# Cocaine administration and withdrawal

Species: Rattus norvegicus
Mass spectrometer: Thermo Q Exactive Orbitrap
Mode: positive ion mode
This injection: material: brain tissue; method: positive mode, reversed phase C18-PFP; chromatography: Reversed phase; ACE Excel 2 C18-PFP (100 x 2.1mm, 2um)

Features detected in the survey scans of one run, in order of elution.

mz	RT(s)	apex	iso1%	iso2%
882.7	268	4.3e4	68	-
891.3	268	3.8e4	-	-
788.4	268	3.8e4	-	-
808.2	268	3.8e4	-	-
869.1	268	3.8e4	66	-
505.2	268	3.8e4	-	-
902.4	268	3.7e4	89	-
513.7	268	3.6e4	-	-
878.8	268	3.6e4	-	-
874.6	268	3.6e4	59	-
909.0	268	3.5e4	-	-
845.5	268	3.3e4	-	-
809.2	269	1.3e5	48	-
871.2	269	1.1e5	42	-
247.1	269	9.9e4	-	-
887.2	269	6.7e4	-	-
879.8	269	6.2e4	61	-
866.2	269	6.1e4	-	-
932.6	269	4.5e4	-	-
517.4	269	4.2e4	-	-
699.0	269	4.2e4	-	-
828.3	269	4.0e4	46	-
825.2	269	4.0e4	-	-
789.6	269	3.8e4	-	-
889.4	269	3.7e4	-	-
720.4	269	3.6e4	73	-
941.1	269	3.4e4	-	-
855.8	269	3.2e4	-	-
529.1	269	1.0e5	49	-
815.8	269	1.0e5	49	-
810.9	269	9.0e4	-	-
819.9	269	8.1e4	-	-
449.3	269	7.0e4	-	-
723.6	269	5.4e4	-	-
841.6	269	4.8e4	-	-
520.3	269	4.1e4	-	-
806.7	269	4.1e4	-	-
813.3	269	4.0e4	50	-
516.2	269	3.8e4	-	-
888.6	269	3.7e4	-	-
268.2	269	3.7e4	-	-
511.8	269	3.4e4	-	-
702.5	270	7.1e4	48	-
708.3	270	5.9e4	-	-
231.2	270	5.3e4	-	-
255.3	270	5.3e4	-	-
134.2	270	4.6e4	-	-
886.8	270	4.1e4	85	-
838.2	270	3.5e4	-	-
540.1	270	1.3e5	-	-
208.2	270	1.3e5	-	-
713.9	270	1.0e5	20	-
535.9	270	9.5e4	-	-
830.6	270	6.1e4	-	-
838.7	270	6.1e4	-	-
531.5	270	5.9e4	-	-
527.2	270	4.9e4	-	-
728.7	271	9.8e4	-	-
542.5	271	6.0e4	-	-
322.2	271	4.9e4	-	-
722.9	271	3.4e4	-	-
546.8	271	9.2e4	-	-
547.9	271	5.5e4	-	-
538.2	271	5.0e4	-	-
144.3	271	3.8e4	-	-
743.4	271	7.0e4	-	-
557.7	271	5.9e4	-	-
545.2	271	5.1e4	-	-
533.8	271	3.6e4	-	-
549.3	272	7.0e4	-	-
558.3	272	4.1e4	-	-
795.2	272	3.8e4	-	-
559.1	272	3.4e4	-	-
331.0	272	7.8e4	-	-
568.6	272	6.6e4	-	-
314.1	272	5.7e4	-	-
560.3	272	4.9e4	-	-
564.5	272	4.3e4	42	-
268.3	272	4.3e4	-	-
332.0	272	4.2e4	-	-
315.2	272	3.3e4	-	-
563.5	272	3.3e4	-	-
204.4	273	7.6e4	-	-
575.4	273	6.9e4	-	-
569.4	273	4.1e4	50	-
757.8	273	3.9e4	-	-
329.9	273	3.4e4	-	-
504.3	273	3.2e4	-	-
192.2	273	1.4e5	-	-
571.2	273	5.7e4	44	-
261.2	273	3.8e4	-	-
772.6	273	3.8e4	-	-
566.8	273	3.4e4	-	-
895.1	273	1.4e5	91	-
907.5	273	6.2e4	42	-
897.8	273	6.0e4	-	-
900.4	273	5.4e4	60	-
590.7	273	4.9e4	-	-
586.7	273	4.6e4	-	-
828.5	273	4.0e4	-	-
